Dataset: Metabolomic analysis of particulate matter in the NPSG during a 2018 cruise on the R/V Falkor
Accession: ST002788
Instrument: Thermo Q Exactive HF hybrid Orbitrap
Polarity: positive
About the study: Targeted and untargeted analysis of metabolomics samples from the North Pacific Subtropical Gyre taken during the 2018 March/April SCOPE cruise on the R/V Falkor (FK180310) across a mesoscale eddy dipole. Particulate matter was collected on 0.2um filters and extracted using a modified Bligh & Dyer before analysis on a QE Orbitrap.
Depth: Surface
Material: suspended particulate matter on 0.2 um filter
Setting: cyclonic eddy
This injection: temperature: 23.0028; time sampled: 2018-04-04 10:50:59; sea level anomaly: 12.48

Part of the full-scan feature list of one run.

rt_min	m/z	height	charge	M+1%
3.23	205.122	5.8e4	-	-
3.23	281.174	5.8e4	-	-
3.23	288.217	5.1e4	-	-
3.25	383.153	1.2e5	-	-
3.26	172.091	1.3e5	-	-
3.26	244.118	6.1e4	-	-
3.26	118.123	5.9e4	-	-
3.28	71.050	5.8e4	-	-
3.31	153.127	8.1e4	-	-
3.31	273.095	8.0e4	-	-
3.31	112.051	7.6e4	-	-
3.31	107.050	5.8e4	-	-
3.31	355.174	5.3e4	-	-
3.33	194.067	1.1e5	-	-
3.33	317.159	6.4e4	-	-
3.33	173.117	5.8e4	-	-
3.34	184.097	6.2e4	-	-
3.34	385.221	5.7e4	-	-
3.34	369.228	5.4e4	-	-
3.34	173.081	5.3e4	-	-
3.36	228.131	7.2e4	-	-
3.37	216.123	6.3e4	-	-
3.39	410.275	7.9e4	-	-
3.39	115.123	6.1e4	-	-
3.39	340.196	6.0e4	-	-
3.39	126.091	5.9e4	-	-
3.39	379.216	4.9e4	-	-
3.40	362.181	1.3e5	-	-
3.40	387.200	6.6e4	-	-
3.40	426.270	5.8e4	-	-
3.40	143.107	5.2e4	-	-
3.40	383.205	5.2e4	-	-
3.42	150.085	8.7e4	-	-
3.42	363.221	7.1e4	-	-
3.43	95.024	2.1e5	-	-
3.43	119.090	6.0e4	-	-
3.45	365.237	6.8e4	-	-
3.45	196.091	6.7e4	-	-
3.45	288.144	6.3e4	-	-
3.46	103.087	1.6e5	-	-
3.46	96.089	5.7e4	-	-
3.46	135.066	5.4e4	-	-
3.46	120.972	5.3e4	-	-
3.46	313.045	4.9e4	-	-
3.48	84.081	5.5e4	-	-
3.49	164.101	1.9e5	-	-
3.49	205.122	5.9e4	-	-
3.51	111.056	1.4e5	-	-
3.51	466.265	6.4e4	-	-
3.51	283.283	5.3e4	-	-
3.53	301.126	6.2e4	-	-
3.54	71.050	5.9e4	-	-
3.56	167.118	6.3e4	-	-
3.56	237.159	5.0e4	-	-
3.56	332.243	4.9e4	-	-
3.57	198.113	6.5e4	-	-
3.57	385.221	5.7e4	-	-
3.57	295.152	5.7e4	-	-
3.57	182.118	4.7e4	-	-
3.59	184.097	6.3e4	-	-
3.59	462.270	4.6e4	-	-
3.60	218.102	5.4e4	-	-
3.60	107.050	4.9e4	-	-
3.62	120.972	4.9e4	-	-
3.63	105.045	5.7e4	-	-
3.65	238.108	5.9e4	-	-
3.65	127.112	5.6e4	-	-
3.65	244.118	5.4e4	-	-
3.66	345.191	6.3e4	-	-
3.66	394.207	6.3e4	-	-
3.66	338.181	5.9e4	-	-
3.66	137.107	5.9e4	-	-
3.66	186.944	5.5e4	-	-
3.68	115.087	1.1e5	-	-
3.68	140.079	5.2e4	-	-
3.69	169.050	8.4e4	-	-
3.69	278.196	7.2e4	-	-
3.71	399.199	8.4e4	-	-
3.71	112.062	7.9e4	-	-
3.71	278.211	7.2e4	-	-
3.71	141.054	6.6e4	-	-
3.71	126.091	6.5e4	-	-
3.71	165.062	6.4e4	-	-
3.71	256.155	6.1e4	-	-
3.71	317.159	5.9e4	-	-
3.72	197.117	2.7e5	-	-
3.72	385.184	7.8e4	-	-
3.72	122.071	7.6e4	-	-
3.72	476.285	6.9e4	-	-
3.72	182.081	6.7e4	-	-
3.72	478.301	6.6e4	-	-
3.72	301.126	6.4e4	-	-
3.72	315.143	6.3e4	-	-
3.72	462.270	6.2e4	-	-
3.72	281.174	6.0e4	-	-
3.72	393.231	5.9e4	-	-
3.72	354.051	5.8e4	-	-
3.72	323.187	5.7e4	-	-
3.74	258.170	9.6e4	-	-
3.74	122.547	9.4e4	-	-
3.74	218.103	7.1e4	-	-
3.74	410.275	6.0e4	-	-
3.74	161.132	5.8e4	-	-
3.74	237.185	5.5e4	-	-
3.75	84.081	5.8e4	-	-
3.77	235.132	6.5e4	-	-
3.77	321.210	6.5e4	-	-
3.78	141.113	1.2e5	-	-
3.80	386.042	9.5e4	-	-
3.80	365.237	7.2e4	-	-
3.80	391.284	5.8e4	-	-
3.80	374.254	5.8e4	-	-
3.81	433.094	2.0e5	-	-
3.81	188.038	1.1e5	-	-
3.81	357.190	9.4e4	-	-
3.81	319.195	8.4e4	-	-
3.81	363.221	8.3e4	-	-
3.81	358.222	7.7e4	-	-
3.81	466.265	7.7e4	-	-
3.81	315.301	7.6e4	-	-
3.81	452.249	7.2e4	-	-
3.81	420.223	7.1e4	-	-
3.81	362.253	6.9e4	-	-
3.81	426.270	6.7e4	-	-
3.81	200.128	6.5e4	-	-
3.81	179.082	6.0e4	-	-
3.83	449.089	1.9e5	-	-
3.83	525.085	1.3e5	-	-
3.83	311.185	1.3e5	-	-
3.83	121.030	9.4e4	-	-
3.83	273.170	9.4e4	-	-
3.83	147.984	8.7e4	-	-
3.83	241.004	8.5e4	-	-
3.83	354.212	8.2e4	-	-
3.83	152.082	7.8e4	-	-
3.83	343.211	7.0e4	-	-
3.83	163.033	6.9e4	-	-
3.83	259.154	6.5e4	-	-
3.83	284.149	6.4e4	-	-
3.83	97.040	5.6e4	-	-
3.83	336.326	5.1e4	-	-
3.84	120.032	1.9e5	-	-
3.84	161.096	1.2e5	-	-
3.84	198.112	7.1e4	-	-
3.86	186.944	7.2e4	-	-
3.88	230.175	6.7e4	-	-
3.88	288.144	4.9e4	-	-
3.89	249.154	7.0e4	-	-
3.89	240.142	6.0e4	-	-
3.91	126.091	6.3e4	-	-
3.91	141.054	6.3e4	-	-
3.91	142.123	5.3e4	-	-
3.91	313.143	5.2e4	-	-
3.91	83.086	4.9e4	-	-
3.92	227.091	6.0e4	-	-
3.92	323.188	5.4e4	-	-
3.94	149.060	6.2e4	-	-
3.94	339.180	6.0e4	-	-
3.94	140.079	5.9e4	-	-
3.94	243.207	5.6e4	-	-
3.95	105.045	6.7e4	-	-
3.97	393.231	5.5e4	-	-
3.98	151.112	1.8e5	-	-
3.98	198.080	7.0e4	-	-
3.98	307.195	6.1e4	-	-
3.98	317.159	5.9e4	-	-
3.98	161.132	5.2e4	-	-
4.00	478.301	6.4e4	-	-
4.00	147.092	6.4e4	-	-
4.01	87.056	6.1e4	-	-
4.01	383.205	5.6e4	-	-
4.03	114.066	2.1e5	-	-
4.03	420.223	7.5e4	-	-
4.03	143.081	6.4e4	-	-
4.03	387.200	6.2e4	-	-
4.06	133.084	1.0e5	-	-
4.06	139.086	6.9e4	-	-
4.06	173.117	6.2e4	-	-
4.06	196.083	6.2e4	-	-
4.06	166.072	5.3e4	-	-
4.07	134.090	1.4e5	-	-
4.12	135.097	9.3e4	-	-
4.12	214.107	7.5e4	-	-
4.12	182.109	6.3e4	-	-
4.12	336.326	5.7e4	-	-
4.12	163.033	5.5e4	-	-
4.14	218.139	2.1e5	-	-
4.14	343.150	7.9e4	-	-
4.15	343.211	6.2e4	-	-
4.15	227.091	6.0e4	-	-
4.15	119.069	5.8e4	-	-
4.15	118.123	5.7e4	-	-
4.15	142.123	5.6e4	-	-
4.15	97.040	5.3e4	-	-
4.15	200.128	5.1e4	-	-
4.17	100.025	6.6e4	-	-
4.17	393.231	6.3e4	-	-
4.17	332.243	6.2e4	-	-
4.17	362.253	5.9e4	-	-
4.17	379.216	5.6e4	-	-
4.17	339.180	5.6e4	-	-
4.17	288.144	5.5e4	-	-
4.18	494.296	7.1e4	-	-
4.18	345.190	6.1e4	-	-
4.18	120.972	5.7e4	-	-
4.18	359.206	5.4e4	-	-
4.18	315.143	5.4e4	-	-
4.20	168.088	1.6e5	-	-
4.20	137.046	1.2e5	-	-
4.20	365.237	6.5e4	-	-
4.20	313.143	6.4e4	-	-
4.20	265.143	5.3e4	-	-
4.20	339.141	5.0e4	-	-
4.21	394.207	7.2e4	-	-
4.21	103.087	6.2e4	-	-
4.21	162.076	5.3e4	-	-
4.23	141.054	6.2e4	-	-
4.23	88.040	5.7e4	-	-
4.24	235.132	5.8e4	-	-
4.26	387.200	7.0e4	-	-
4.27	158.118	1.9e5	-	-
4.27	146.118	1.7e5	-	-
4.27	244.118	5.3e4	-	-
4.29	161.132	6.4e4	-	-
4.29	301.126	5.6e4	-	-
4.29	406.207	5.1e4	-	-
4.30	71.050	5.1e4	-	-
4.32	94.066	2.3e5	-	-
4.32	140.059	6.8e4	-	-
4.32	354.051	6.3e4	-	-
4.32	420.223	6.0e4	-	-
4.32	143.107	5.0e4	-	-
4.33	195.027	9.9e4	-	-
4.33	365.237	7.1e4	-	-
4.33	200.128	7.0e4	-	-
4.33	462.270	6.6e4	-	-
4.33	355.174	6.5e4	-	-
4.33	295.153	6.4e4	-	-
4.33	379.216	6.1e4	-	-
4.33	426.270	6.0e4	-	-
4.33	87.056	5.8e4	-	-
4.35	96.045	8.0e4	-	-
4.35	140.143	7.0e4	-	-
4.35	216.123	6.7e4	-	-
4.35	119.090	6.3e4	-	-
4.35	218.102	6.2e4	-	-
4.38	174.136	1.5e5	-	-
4.38	128.131	1.0e5	-	-
4.38	176.035	7.5e4	-	-
4.38	146.093	6.9e4	-	-
4.38	410.275	5.8e4	-	-
4.39	122.071	7.4e4	-	-
4.39	315.300	7.0e4	-	-
4.39	215.106	6.6e4	-	-
4.39	147.092	5.5e4	-	-
4.42	126.091	7.8e4	-	-
4.42	184.105	6.8e4	-	-
4.42	198.113	6.7e4	-	-
4.42	313.126	6.6e4	-	-
4.42	90.055	5.5e4	-	-
4.44	284.149	7.1e4	-	-
4.44	184.097	6.5e4	-	-
4.44	237.185	5.3e4	-	-
4.44	227.091	5.1e4	-	-
4.46	135.102	6.4e4	-	-
4.47	96.089	5.4e4	-	-
4.49	251.985	6.0e4	-	-
4.49	161.132	5.6e4	-	-
4.49	221.153	5.5e4	-	-
4.49	118.123	5.4e4	-	-
4.52	323.188	6.1e4	-	-
4.52	478.301	5.6e4	-	-
4.53	192.123	2.0e5	-	-
4.53	185.154	7.3e4	-	-
4.53	317.159	7.1e4	-	-
4.53	247.166	6.8e4	-	-
4.53	288.217	6.0e4	-	-
4.53	107.049	5.5e4	-	-
4.53	313.143	5.4e4	-	-
4.55	345.191	5.9e4	-	-
4.55	137.107	5.3e4	-	-
4.55	220.118	5.3e4	-	-
4.58	343.150	5.6e4	-	-
4.59	163.033	5.7e4	-	-
4.61	147.092	6.3e4	-	-
4.61	105.045	5.9e4	-	-
4.61	391.284	5.1e4	-	-
4.61	315.143	5.0e4	-	-
4.61	96.089	5.0e4	-	-
4.62	142.086	7.0e4	-	-
4.62	369.228	6.0e4	-	-
4.62	143.107	5.9e4	-	-
4.62	119.069	5.8e4	-	-
4.65	285.144	1.3e5	-	-
4.65	71.050	6.4e4	-	-
4.65	476.285	5.7e4	-	-
4.67	155.081	7.7e4	-	-
4.67	205.122	6.1e4	-	-
4.67	112.087	5.3e4	-	-
4.67	379.216	5.2e4	-	-
4.68	256.154	6.4e4	-	-
4.68	251.985	6.3e4	-	-
4.68	351.220	4.9e4	-	-
4.70	259.154	6.9e4	-	-
4.73	196.108	8.6e4	-	-
4.73	165.062	8.3e4	-	-
4.73	354.051	7.7e4	-	-
4.73	321.211	6.9e4	-	-
4.74	103.087	6.5e4	-	-
4.74	343.211	5.6e4	-	-
4.76	323.187	5.6e4	-	-
4.77	478.301	5.5e4	-	-
4.79	204.079	1.3e5	-	-
4.79	84.081	6.8e4	-	-
4.79	194.085	6.7e4	-	-
4.79	243.207	6.2e4	-	-
4.79	187.107	5.9e4	-	-
4.79	173.117	5.8e4	-	-
4.79	83.086	5.2e4	-	-
4.79	464.249	4.7e4	-	-
4.80	466.265	7.3e4	-	-
4.80	141.054	6.1e4	-	-
4.80	355.174	6.0e4	-	-
4.80	143.107	5.6e4	-	-
4.82	159.028	1.3e5	-	-
4.82	331.175	8.3e4	-	-
4.82	336.326	5.7e4	-	-
4.82	393.232	5.5e4	-	-
4.84	228.098	1.5e5	-	-
4.84	494.296	6.5e4	-	-
4.84	235.132	6.4e4	-	-
4.84	476.285	6.4e4	-	-
4.84	383.204	5.9e4	-	-
4.84	200.128	5.9e4	-	-
4.84	290.269	5.5e4	-	-
4.84	291.164	5.3e4	-	-
4.85	151.148	7.4e4	-	-
4.85	214.107	5.9e4	-	-
4.85	147.092	5.9e4	-	-
4.85	410.275	5.7e4	-	-
4.87	157.170	5.5e4	-	-
4.88	100.025	6.8e4	-	-
4.88	97.040	5.5e4	-	-
4.88	85.029	4.7e4	-	-
4.90	307.194	6.1e4	-	-
4.90	256.154	5.7e4	-	-
4.90	374.254	5.2e4	-	-
4.91	139.086	6.9e4	-	-
4.91	295.152	6.2e4	-	-
4.91	227.091	5.8e4	-	-
4.91	161.132	5.6e4	-	-
4.91	149.082	5.6e4	-	-
4.93	119.069	6.3e4	-	-
4.96	150.077	9.8e4	-	-
4.96	96.089	6.2e4	-	-
4.97	240.142	5.6e4	-	-
5.00	462.270	6.1e4	-	-
5.00	147.080	5.6e4	-	-
5.02	340.196	7.0e4	-	-
5.02	359.206	5.3e4	-	-
5.03	75.056	2.7e5	-	-
5.03	89.071	1.6e5	-	-
5.03	247.167	1.0e5	-	-
5.03	116.119	9.6e4	-	-
5.03	198.113	9.1e4	-	-
5.03	232.118	8.8e4	-	-
5.03	259.118	7.5e4	-	-
5.03	71.050	7.2e4	-	-
5.03	362.181	7.0e4	-	-
5.03	313.044	6.9e4	-	-
5.03	200.128	6.5e4	-	-
5.03	118.123	6.2e4	-	-
5.03	259.154	6.2e4	-	-
5.03	369.228	6.1e4	-	-
5.03	379.216	6.0e4	-	-
5.03	220.118	5.8e4	-	-
5.03	143.107	5.5e4	-	-
5.05	315.143	6.1e4	-	-
5.05	88.040	5.3e4	-	-
5.12	139.087	6.4e4	-	-
5.14	384.109	2.7e5	-	-
5.14	78.081	1.3e5	-	-
5.14	281.138	7.5e4	-	-
5.14	476.285	6.3e4	-	-
5.14	137.107	6.1e4	-	-
5.15	207.170	1.3e5	-	-
5.15	158.101	8.8e4	-	-
5.15	284.149	7.3e4	-	-
5.15	393.231	6.3e4	-	-
5.17	321.210	6.0e4	-	-
5.17	313.143	5.8e4	-	-
5.17	291.163	5.3e4	-	-
5.18	490.058	1.0e5	-	-
5.18	173.117	6.9e4	-	-
5.18	420.223	6.8e4	-	-
5.18	105.045	6.3e4	-	-
5.18	492.280	5.8e4	-	-
5.20	429.005	1.7e5	-	-
5.20	414.989	8.1e4	-	-
5.20	341.104	7.3e4	-	-
